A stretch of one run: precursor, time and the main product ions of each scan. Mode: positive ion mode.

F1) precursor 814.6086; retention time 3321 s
183.9675:1.000
184.9572:0.312
186.0697:0.480
187.0283:0.040
528.3546:0.039
720.4968:0.051
771.3215:0.046

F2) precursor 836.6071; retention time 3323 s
184.1428:1.000
552.3220:0.052
570.3668:0.049
598.4644:0.079
628.5875:0.057
653.6188:0.040
775.6433:0.038
776.7074:0.111
777.7073:0.129

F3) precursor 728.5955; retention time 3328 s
141.0591:0.092
184.0700:0.096
264.2676:0.317
337.2709:0.096
338.2768:0.259
339.2816:0.114
340.2905:0.166
341.2931:0.102
585.5291:0.110
587.5303:1.000

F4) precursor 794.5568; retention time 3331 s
95.0856:0.104
96.0884:0.043
105.0696:0.049
124.9996:0.065
184.0728:1.000
185.9886:0.043
264.2676:0.318
265.2712:0.404
266.2733:0.127
282.2789:0.044

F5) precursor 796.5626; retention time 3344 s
184.1490:0.063
283.2795:0.041
504.3843:0.037
652.6613:0.054
653.5724:0.300
654.5192:0.152
655.6315:1.000

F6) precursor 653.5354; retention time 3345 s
169.0355:0.112
171.0892:0.111
183.0497:0.118
185.0832:0.112
199.1007:0.115
201.1267:0.113
341.2916:0.668
342.2775:1.000
343.3048:0.433
368.2645:0.150

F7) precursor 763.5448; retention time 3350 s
91.0544:0.041
95.0854:0.044
184.0727:1.000
185.0763:0.308
186.0772:0.222
280.2969:0.046
378.2755:0.068
379.2780:0.053
385.2728:0.126
386.2754:0.193

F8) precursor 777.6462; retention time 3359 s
184.0423:0.788
185.1137:0.293
185.9788:0.351
331.1695:0.114
437.1779:0.117
598.6118:0.233
616.6821:0.314
637.7068:1.000
704.6672:0.162
760.6990:0.224

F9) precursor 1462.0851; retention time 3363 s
110.9289:0.056
184.0729:0.801
258.9250:0.063
265.2513:0.090
577.5181:0.890
603.5332:1.000
636.6637:0.058
652.5077:0.075
689.3709:0.069
1298.4219:0.145

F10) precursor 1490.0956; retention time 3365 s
363.1804:0.038
603.5261:0.623
604.5704:1.000
605.4843:0.363
744.5922:0.205
745.6631:0.600
746.6375:0.208
1431.4594:0.042

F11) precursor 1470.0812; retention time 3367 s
124.9984:0.061
184.0729:1.000
185.0763:0.093
363.2867:0.078
603.5342:0.301
651.5151:0.044
652.5142:0.070
690.5806:0.040
1262.6704:0.048
1298.2015:0.111

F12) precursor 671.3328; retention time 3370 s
295.3185:0.317
296.3011:0.221
297.2994:0.185
340.0074:0.158
341.7875:0.167
653.7003:0.196
654.3642:1.000

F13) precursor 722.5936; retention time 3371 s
184.0034:1.000
184.9854:0.313
186.0350:0.110
483.4865:0.040

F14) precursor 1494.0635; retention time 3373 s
718.6034:0.098
719.6705:0.104
720.6025:1.000
734.6371:0.134
774.6376:0.872
775.6290:0.161
788.6421:0.145
903.8330:0.035
957.6960:0.144
1435.2147:0.061

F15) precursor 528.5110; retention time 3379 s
262.2138:1.000
284.3120:0.035

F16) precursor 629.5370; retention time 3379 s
203.1253:0.035
204.1561:0.030
269.2538:0.035
270.2118:0.059
341.3153:0.530
342.2975:1.000
343.3032:0.607

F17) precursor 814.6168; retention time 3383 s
183.9762:1.000
184.9732:0.307
186.0537:0.076
629.5045:0.037
673.6693:0.065
771.5165:0.142

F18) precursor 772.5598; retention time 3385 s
185.1064:0.051
627.3778:0.034
629.5831:0.335
630.6270:0.143
631.6713:1.000
652.7271:0.040
674.6373:0.036
729.4430:0.074
760.3835:0.054

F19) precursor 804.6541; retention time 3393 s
369.4399:0.035
454.1472:0.105
612.7206:0.043
623.4287:0.055
624.6998:1.000
626.7977:0.083
642.6844:0.347
663.4108:0.059
732.6777:0.062
779.3278:0.044

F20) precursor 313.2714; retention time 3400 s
123.0660:0.172
137.1332:0.065
142.1291:0.071
151.0728:0.105
172.1414:0.066
221.2062:0.068
239.1961:0.702
255.0029:0.069
257.2685:1.000
295.9648:0.071

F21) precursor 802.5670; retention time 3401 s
184.0353:0.439
185.0073:0.293
390.2513:1.000
413.3310:0.325
442.2788:0.102
446.3629:0.104
617.3892:0.064
678.6749:0.600
784.5638:0.412
790.2987:0.073

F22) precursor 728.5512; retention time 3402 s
364.2869:0.548
365.3640:1.000
390.1602:0.449
488.1873:0.709
618.6769:0.415
630.6073:0.883
631.5438:0.886
634.0259:0.358
685.6180:0.657
711.2092:0.683

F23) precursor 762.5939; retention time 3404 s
184.0323:1.000
185.0391:0.121
186.1847:0.042
479.4809:0.056
524.3809:0.032
582.6558:0.212
600.5895:0.051

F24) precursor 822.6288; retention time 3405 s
184.0033:1.000
185.1362:0.177
453.2871:0.099
630.7701:0.148
642.6973:0.609
644.7262:0.113
660.7891:0.341
681.7874:0.078
724.6420:0.112
763.7081:0.167

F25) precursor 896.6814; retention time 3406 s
647.5688:0.973
711.4465:0.803
733.3984:0.593
742.5663:0.344
745.9081:0.558
751.5001:0.779
778.4684:1.000
809.3848:0.759
825.8273:0.581
878.7318:0.651

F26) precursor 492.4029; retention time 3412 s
211.1574:0.121
228.0792:1.000
310.2019:0.630
474.6882:0.225
480.0463:0.403

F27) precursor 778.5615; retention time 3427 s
385.3779:0.147
386.2978:0.435
387.3331:0.206
389.4047:0.119
390.3084:0.275
392.3066:0.641
393.2466:1.000
394.3230:0.537
760.5892:0.424

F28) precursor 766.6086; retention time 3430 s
124.9997:0.035
184.0730:1.000
185.0766:0.429
186.0773:0.450
187.0807:0.111

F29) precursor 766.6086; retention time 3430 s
184.0626:1.000
185.0435:0.474
186.1166:0.547
187.1483:0.116
604.5667:0.041
723.5741:0.045

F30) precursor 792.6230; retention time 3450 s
184.0728:1.000
185.0765:0.417
186.0772:0.421
187.0806:0.099

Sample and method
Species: Mus musculus
Acquired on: LTQ Orbitrap Velos
Preparation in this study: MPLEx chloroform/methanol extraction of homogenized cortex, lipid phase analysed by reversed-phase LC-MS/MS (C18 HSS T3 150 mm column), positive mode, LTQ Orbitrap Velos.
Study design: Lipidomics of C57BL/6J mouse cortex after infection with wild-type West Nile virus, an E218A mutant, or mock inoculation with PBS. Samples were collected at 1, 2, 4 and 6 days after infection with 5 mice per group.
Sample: method: LC-MS/MS lipidomics, positive mode, C18 150 mm; strain: C57BL/6J; time: 2 days; treatment: wild-type West Nile virus; material: brain cortex; extract: MPLEx chloroform/methanol, lipid phase
Title: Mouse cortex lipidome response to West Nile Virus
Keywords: omics, lipidomics, WNV
MassIVE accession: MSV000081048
